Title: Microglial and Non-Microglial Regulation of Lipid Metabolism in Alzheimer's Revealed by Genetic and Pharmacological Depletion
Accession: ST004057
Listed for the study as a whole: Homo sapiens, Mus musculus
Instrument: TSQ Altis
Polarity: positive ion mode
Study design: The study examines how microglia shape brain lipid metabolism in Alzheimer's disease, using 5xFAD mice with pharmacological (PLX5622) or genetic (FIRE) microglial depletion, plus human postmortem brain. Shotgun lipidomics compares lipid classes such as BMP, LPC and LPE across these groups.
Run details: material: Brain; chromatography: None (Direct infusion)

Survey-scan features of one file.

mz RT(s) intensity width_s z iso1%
591.9 37 4.2e5 5 - -
594.4 37 4.1e5 7 - -
634.6 37 3.7e5 18 - -
873.4 37 3.7e5 13 - -
623.7 37 3.6e5 16 - -
579.9 37 3.6e5 7 - -
869.5 37 3.5e5 18 - -
584.1 37 3.4e5 15 - -
558.3 37 3.4e5 7 - -
751.8 37 3.4e5 5 - -
710.7 37 5.9e5 9 - -
903.6 37 5.3e5 7 - -
898.5 37 3.8e5 301 - -
535.9 37 3.7e5 10 - -
989.1 37 3.3e5 11 - -
549.9 37 3.1e5 5 - -
753.7 38 7.5e5 4 - -
575.5 38 6.8e5 4 - -
701.0 38 4.8e5 4 - -
728.4 38 4.6e5 4 - -
803.1 38 4.4e5 6 - -
709.8 38 4.4e5 6 - -
967.4 38 4.3e5 17 - -
554.8 38 4.2e5 12 - -
684.5 38 3.9e5 14 - -
691.0 38 3.8e5 19 - -
870.9 38 3.1e5 21 - -
698.3 38 5.0e5 17 - -
998.5 38 5.0e5 271 1 80
881.5 38 4.4e5 11 1 85
891.8 38 3.3e5 8 - -
851.2 38 3.2e5 4 - -
911.4 38 3.2e5 5 - -
597.2 39 5.4e5 28 - -
928.9 39 4.3e5 4 - -
667.2 39 4.0e5 7 - -
516.9 39 3.9e5 4 - -
552.2 39 3.8e5 6 - -
626.1 39 3.6e5 17 - -
611.3 39 3.4e5 24 - -
942.8 39 3.2e5 7 - -
971.0 39 3.1e5 4 - -
874.8 39 3.1e5 8 - -
728.9 39 4.4e5 5 - -
687.0 39 4.0e5 4 - -
662.5 39 4.0e5 18 - -
600.1 39 3.8e5 9 - -
847.0 39 3.6e5 5 - -
677.7 39 3.6e5 16 - -
926.3 39 3.4e5 31 - -
905.9 39 3.4e5 5 - -
562.0 40 6.2e5 4 - -
964.5 40 4.9e5 3 1 62
671.9 40 4.5e5 11 - -
544.8 40 4.3e5 4 - -
536.8 40 4.1e5 7 - -
920.4 40 3.6e5 26 - -
894.9 40 3.4e5 4 - -
891.3 40 7.6e5 2 - -
890.6 40 7.2e5 7 - -
779.1 40 6.0e5 4 - -
756.7 40 5.5e5 8 - -
521.1 40 4.4e5 27 - -
733.2 40 4.0e5 14 - -
980.7 40 3.9e5 6 - -
939.5 40 3.6e5 29 - -
963.7 40 3.6e5 12 - -
542.3 40 3.6e5 21 - -
571.8 40 3.6e5 4 - -
527.8 40 3.5e5 8 - -
869.0 40 3.3e5 12 - -
541.5 40 3.1e5 9 - -
954.5 40 3.1e5 18 - -
917.7 40 3.1e5 6 - -
653.6 41 4.7e5 8 - -
569.6 41 4.4e5 7 - -
627.0 41 3.9e5 17 - -
721.3 41 3.9e5 8 - -
907.7 41 3.7e5 8 - -
578.1 41 3.6e5 10 - -
801.0 41 3.6e5 4 - -
704.7 41 3.2e5 10 - -
978.2 41 3.1e5 18 - -
995.9 41 3.1e5 9 - -
900.6 41 3.8e5 298 - -
858.2 41 3.1e5 4 - -
870.4 42 4.9e5 9 - -
674.7 42 4.0e5 14 - -
602.2 42 3.9e5 5 - -
659.9 42 3.8e5 3 - -
826.3 42 3.7e5 12 - -
659.1 42 3.7e5 13 - -
867.9 42 3.3e5 18 - -
684.3 42 5.8e5 4 - -
875.5 42 4.1e5 28 - -
981.2 42 4.0e5 9 - -
987.7 42 3.6e5 18 - -
603.8 42 3.6e5 9 - -
698.8 42 3.5e5 4 - -
911.6 43 5.8e5 2 - -
